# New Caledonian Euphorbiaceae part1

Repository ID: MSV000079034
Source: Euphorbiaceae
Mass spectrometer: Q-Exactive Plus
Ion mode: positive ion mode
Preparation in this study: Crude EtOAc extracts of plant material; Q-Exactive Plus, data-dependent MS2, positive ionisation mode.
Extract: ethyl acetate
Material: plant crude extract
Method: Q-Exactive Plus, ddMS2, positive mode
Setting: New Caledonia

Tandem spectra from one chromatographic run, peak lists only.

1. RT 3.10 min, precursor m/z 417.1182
strong (>30%): 161.059 167.070 179.034 207.029
medium (5-30%): 131.049 132.057 133.065 160.052 163.039 173.059 177.054 180.078 181.049 191.070 192.078 193.085 208.033
weak (<5%): 107.049

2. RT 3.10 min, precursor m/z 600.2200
strong (>30%): 167.070 168.077 173.060 315.086 316.089
medium (5-30%): 81.034 153.055 165.054 177.054 178.062 179.068 196.072 203.070 205.086 269.082 286.084 299.090 339.122

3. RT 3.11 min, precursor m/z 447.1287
strong (>30%): 161.060 209.044 237.039
medium (5-30%): 105.070 133.065 153.054 167.070 181.049 191.070 192.078 194.021 238.042
weak (<5%): 114.091 149.059 177.054 178.062 193.048 210.047

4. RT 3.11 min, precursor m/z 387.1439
strong (>30%): 131.049 133.065 137.060 149.060 161.060 167.070 177.054 179.034 191.070 192.078 207.029
medium (5-30%): 64.034 105.070 121.065 163.039 163.075 179.070 181.086

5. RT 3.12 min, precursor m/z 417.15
strong (>30%): 179.034 207.028
medium (5-30%): 133.065 161.059 163.039 167.070 177.054 178.062 181.049 191.070 192.078 193.085 208.033 209.044
weak (<5%): 149.060 151.039 180.078 190.026

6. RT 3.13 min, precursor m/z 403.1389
strong (>30%): 137.059 161.059 165.054 167.070 192.078
medium (5-30%): 107.049 131.049 132.057 133.028 147.044 160.052 161.023 177.054 179.070 180.078 191.070 193.049 353.102

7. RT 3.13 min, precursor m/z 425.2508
strong (>30%): 408.203 425.252
medium (5-30%): 63.971 63.975 114.091 157.089 222.112 264.123 349.190 407.195
weak (<5%): 350.191 409.205

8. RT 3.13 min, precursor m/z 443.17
strong (>30%): 327.086 383.075 387.107
medium (5-30%): 218.056 246.085 299.090 312.062 328.089 355.080 359.112 372.086 384.080 388.110 400.078 410.061 415.101 428.073 443.166

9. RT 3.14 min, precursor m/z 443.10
strong (>30%): 327.086 383.076 387.107 443.095
medium (5-30%): 218.057 246.086 299.090 340.056 355.081 359.113 372.083 382.070 384.081 388.110 400.078 410.063 415.102 428.074

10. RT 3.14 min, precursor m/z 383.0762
strong (>30%): 383.076
medium (5-30%): 175.038 177.054 179.034 191.034 192.041 207.029 337.033 368.053
weak (<5%): 114.091 147.044 148.052 163.039 176.046 177.018 178.026 193.048 351.049

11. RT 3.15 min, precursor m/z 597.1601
strong (>30%): 153.055 177.054 178.062 179.034 207.029 249.039
medium (5-30%): 114.091 131.049 147.044 149.059 161.060 163.039 165.054 167.070 168.078 179.070 193.050 219.029

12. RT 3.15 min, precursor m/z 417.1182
strong (>30%): 161.059 167.070 179.034 207.028
medium (5-30%): 131.049 132.057 133.065 151.039 163.039 173.059 177.055 180.079 181.049 191.070 192.078 193.085 208.033 209.043

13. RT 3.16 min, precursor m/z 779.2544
strong (>30%): 147.044 153.054 161.060 168.078 177.054 178.062 179.069 196.073 271.060 301.069
medium (5-30%): 165.054 173.059 189.054 191.070 203.069 299.055 323.091 495.127

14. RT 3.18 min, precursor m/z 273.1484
strong (>30%): 69.034 273.148
medium (5-30%): 57.071 81.034 83.050 99.044 111.044 129.055 161.059 171.080
weak (<5%): 61.029 71.050 85.029 97.065 147.043 147.080 153.018 213.127

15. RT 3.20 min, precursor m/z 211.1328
strong (>30%): 67.055 81.070 91.055 105.070 119.086 123.117 137.059 147.117 157.101
medium (5-30%): 55.018 69.070 79.055 83.050 95.050 95.086 107.086 121.101 175.111

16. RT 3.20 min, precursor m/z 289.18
strong (>30%): 57.071 289.179
medium (5-30%): 67.055 69.034 81.034 85.029 97.029 109.029 109.101 127.039 127.112 185.096
weak (<5%): 57.034 99.044 135.044 145.122 161.096 195.092

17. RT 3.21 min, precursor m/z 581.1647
strong (>30%): 133.028 133.064 147.044 149.059 161.060 165.054 167.070 177.018 177.054 179.033 182.093 191.070 192.078 193.049 210.088 219.028 353.065
medium (5-30%): 161.023

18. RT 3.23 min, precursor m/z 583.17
strong (>30%): 64.045 133.028 147.044 161.059 165.054 167.070 177.018 177.054 178.058 179.034 182.093 183.097 192.078 193.050 193.081 210.088 219.029 220.032

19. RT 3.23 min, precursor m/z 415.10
strong (>30%): 177.054 178.062 179.034
medium (5-30%): 131.049 146.036 147.044 149.023 149.060 153.054 162.031 163.039 175.038 177.019 178.027 195.064 323.055 355.081 415.102

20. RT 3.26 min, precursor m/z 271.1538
strong (>30%): 57.071 69.034 81.034 109.028
medium (5-30%): 64.031 67.055 97.029 99.044 109.101 127.112
weak (<5%): 53.039 71.050 85.029 127.039 271.154

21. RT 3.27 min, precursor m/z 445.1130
strong (>30%): 147.044 179.034 207.029
medium (5-30%): 177.054 178.062 179.069 208.033 209.045 385.091
weak (<5%): 119.049 146.036 151.039 161.060 180.037 190.026 205.050

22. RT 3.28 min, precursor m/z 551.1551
strong (>30%): 131.049 133.028 137.059 147.044 162.067 177.054 179.034 193.049 219.029 353.066
medium (5-30%): 119.049 161.060 165.054 177.018 180.078 189.018 189.054 311.054

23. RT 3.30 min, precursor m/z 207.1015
strong (>30%): 91.055 107.049 109.029 115.964 147.044 161.096 179.070 184.969 189.091
medium (5-30%): 67.055 79.055 83.086 105.070 119.049 121.065 133.101 176.083 207.101

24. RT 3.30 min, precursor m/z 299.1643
strong (>30%): 97.102 157.065 171.080 211.112 239.106 281.154
medium (5-30%): 55.055 63.938 63.941 69.070 83.086 97.065 109.101 169.065 183.081 197.096 239.143 253.158

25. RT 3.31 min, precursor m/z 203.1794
strong (>30%): 95.086 105.070 109.101 119.086 133.101 147.117 203.179
medium (5-30%): 55.055 67.055 69.071 81.070 84.960 107.086 121.101 123.117 148.120 161.132 175.148

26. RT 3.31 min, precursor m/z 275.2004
strong (>30%): 67.055 81.070 91.055 93.070 105.070 107.086 119.086 133.101 145.101 147.117 275.200
medium (5-30%): 55.055 69.070 95.086 109.101 121.101 131.086 159.117

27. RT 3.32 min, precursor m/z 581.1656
strong (>30%): 63.978 147.044 149.060 161.060 167.070 177.018 177.054 180.078 182.093 189.018 191.070 192.078 203.034 210.088 219.028 353.064
medium (5-30%): 176.046 179.034

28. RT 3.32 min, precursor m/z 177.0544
strong (>30%): 103.054 117.034 131.049 149.059 177.054
medium (5-30%): 81.070 89.039 91.054 93.070 106.041 107.086 121.065 128.951 133.101 134.036 145.028 159.117 162.031

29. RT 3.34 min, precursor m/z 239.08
strong (>30%): 177.050 192.037 205.045 208.032 223.056 239.081
medium (5-30%): 176.047 178.051 179.066 191.034 193.038 194.053 204.041 206.047 207.029 209.034 222.049 224.057

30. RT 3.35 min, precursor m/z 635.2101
strong (>30%): 64.013 232.070 425.120
medium (5-30%): 64.010 92.940 217.048 233.078 394.097 397.126 410.133 440.137 635.208
weak (<5%): 50.991 164.801

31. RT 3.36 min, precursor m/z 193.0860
strong (>30%): 105.070 133.065 161.060
medium (5-30%): 115.054 133.029 133.101 137.059 143.060 150.068 162.063 165.091 193.086
weak (<5%): 79.055 134.068 135.117 154.027 175.148 178.026

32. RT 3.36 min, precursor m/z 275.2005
strong (>30%): 67.055 81.070 91.055 93.070 95.086 105.070 107.086 119.086 133.101 145.101 147.117 275.200
medium (5-30%): 55.055 79.055 121.101 131.086 159.117 161.132

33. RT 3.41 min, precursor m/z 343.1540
strong (>30%): 161.059 175.075 265.086 293.117 311.127
medium (5-30%): 105.070 131.049 133.065 137.060 163.075 233.095 237.090 261.091 265.121 267.101 278.093 284.105 297.112

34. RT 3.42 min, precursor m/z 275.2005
strong (>30%): 55.055 67.055 81.070 91.055 93.070 95.086 105.070 107.086 119.085 133.101 145.101 147.117 159.117 275.200
medium (5-30%): 69.071 79.055 121.101 131.085

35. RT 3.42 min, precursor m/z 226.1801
strong (>30%): 69.070 81.070 83.086 95.086 97.101 107.086 121.101 163.148 180.174 226.180
medium (5-30%): 55.055 57.071 67.055 93.070 97.065 110.097 111.080 181.159

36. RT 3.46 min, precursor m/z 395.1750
strong (>30%): 98.097 311.117
medium (5-30%): 182.154
weak (<5%): 57.070 96.081 99.100 312.119

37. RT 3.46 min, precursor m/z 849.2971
strong (>30%): 231.065 341.102 369.096 381.096 401.123
medium (5-30%): 191.070 233.081 235.060 249.075 309.076 338.078 351.088 353.102 370.100 382.100 383.111 386.098 402.126

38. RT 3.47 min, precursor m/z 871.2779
strong (>30%): 404.086 423.104 453.113
medium (5-30%): 389.064 405.091 424.106 425.119 440.142 454.119
weak (<5%): 202.898 374.075 390.063 422.095 435.105 498.166

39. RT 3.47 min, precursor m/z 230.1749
strong (>30%): 57.071 86.060
medium (5-30%): 67.055 87.044 104.071 109.101 127.112
weak (<5%): 69.034 83.086 87.063 206.917

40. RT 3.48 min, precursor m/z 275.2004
strong (>30%): 67.055 81.070 91.054 93.070 95.086 105.070 119.086 131.086 133.101 147.117 275.200
medium (5-30%): 55.055 79.055 107.086 121.101 145.101 159.117 161.132

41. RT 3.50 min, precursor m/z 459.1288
strong (>30%): 132.057 161.059 192.078 205.049 245.044 367.080
medium (5-30%): 131.049 133.065 149.059 160.051 167.070 177.054 181.086 191.070 207.028 209.081 210.087 252.098

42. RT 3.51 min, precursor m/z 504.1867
strong (>30%): 63.896 161.059 192.078 205.050 209.081 245.044 252.098 367.081
medium (5-30%): 63.900 131.049 132.057 160.051 177.055 181.086 191.070 193.085 207.029 263.054

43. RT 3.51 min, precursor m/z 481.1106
strong (>30%): 161.059 184.049 193.086 215.068 229.010
medium (5-30%): 133.064 185.057 230.013 481.107
weak (<5%): 108.035 114.092 162.063 216.072 277.340 285.744

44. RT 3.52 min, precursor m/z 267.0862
strong (>30%): 219.028 237.039 252.062 267.086
medium (5-30%): 188.047 191.033 205.049 206.057 216.041 221.044 223.060 238.042 251.054
weak (<5%): 175.039 193.049 220.032 222.016 234.052

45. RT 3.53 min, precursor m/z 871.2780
strong (>30%): 423.105 437.121 453.114
medium (5-30%): 395.070 404.087 409.088 422.096 424.107 439.099
weak (<5%): 70.905 114.939 202.881 227.786

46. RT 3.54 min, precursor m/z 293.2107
strong (>30%): 67.055 69.070 81.070 93.070 95.050 95.086 105.070 107.086 109.065 109.101 119.086 133.101 151.112 293.211
medium (5-30%): 55.055 79.055 121.101 163.111

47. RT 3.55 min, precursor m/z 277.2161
strong (>30%): 67.055 69.070 71.086 79.055 81.070 93.070 95.086 105.070 107.086 111.081 121.101 133.101 135.117 147.117 277.216
medium (5-30%): 109.101 119.086 149.132

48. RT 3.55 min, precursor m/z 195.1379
strong (>30%): 67.055 79.055 81.070 91.054 93.070 95.086 107.086 133.101 135.117 195.138
medium (5-30%): 69.070 81.034 97.065 117.070 131.085 149.132 159.117 177.127

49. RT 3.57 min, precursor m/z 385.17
strong (>30%): 229.052 245.047 267.067 285.078
medium (5-30%): 161.060 201.036 227.036 237.056 241.052 243.031 249.056 255.066 257.083 265.051 275.057 297.111 349.147 367.158

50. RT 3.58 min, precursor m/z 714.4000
strong (>30%): 245.047 267.067 285.078 349.146 367.156
medium (5-30%): 227.037 229.052 257.083 266.059 268.071 271.062 284.071 331.137 332.141 350.149
weak (<5%): 240.045 259.063 273.042

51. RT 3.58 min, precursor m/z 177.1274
strong (>30%): 159.117 177.127
medium (5-30%): 67.055 79.055 81.070 91.055 93.070 103.054 105.070 107.086 117.070 121.101 131.085 133.101 135.117 145.028 149.059 149.132

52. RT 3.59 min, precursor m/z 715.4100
strong (>30%): 245.047 267.068 285.078 349.146 367.156
medium (5-30%): 64.005 64.009 227.037 246.049 257.083 266.061 268.070 271.063 273.042 275.058 284.071 350.149 368.161

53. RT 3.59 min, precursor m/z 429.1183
strong (>30%): 131.049 162.067 191.070 192.078 337.070
medium (5-30%): 103.054 145.065 147.044 161.059 163.075 173.060 176.047 178.062 179.034 179.070 205.050 207.029 245.044

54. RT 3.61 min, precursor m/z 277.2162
strong (>30%): 67.055 79.055 81.070 93.070 95.086 107.086 109.101 121.101 135.117 277.216
medium (5-30%): 55.055 69.070 71.086 83.086 119.086 133.101 147.117 149.132

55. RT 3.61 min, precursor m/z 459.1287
strong (>30%): 161.060 179.034 207.029
medium (5-30%): 105.070 133.065 180.037 191.070 192.078 193.086 208.032
weak (<5%): 131.049 132.057 151.039 160.052 167.070 178.062 205.049 209.044

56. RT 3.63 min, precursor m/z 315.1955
strong (>30%): 171.117 209.132 251.179 297.184
medium (5-30%): 83.050 95.086 107.086 157.101 183.117 185.132 195.117 197.132 211.148 213.127 227.179 237.163 269.189 279.174

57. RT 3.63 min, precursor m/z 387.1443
strong (>30%): 133.065 149.060 161.059 177.054 192.078
medium (5-30%): 105.070 106.041 121.065 131.049 137.059 158.995 163.039 167.070 179.070 180.078 191.070 207.065 247.047

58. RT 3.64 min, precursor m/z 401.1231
strong (>30%): 194.094
medium (5-30%): 105.070 133.028 133.065 147.044 161.060 163.074 165.054 179.070 193.086 195.098 207.028 223.060 313.107
weak (<5%): 137.059 167.070 178.062 313.143

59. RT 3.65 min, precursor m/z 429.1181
strong (>30%): 131.049 179.034 191.070 192.077
medium (5-30%): 64.020 103.054 118.042 132.057 149.023 160.052 161.060 162.067 173.060 176.047 177.055 178.062 337.069 369.098

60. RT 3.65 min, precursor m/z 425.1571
strong (>30%): 425.161
medium (5-30%): 93.071 95.086 145.101 175.076 186.165 187.075 358.002
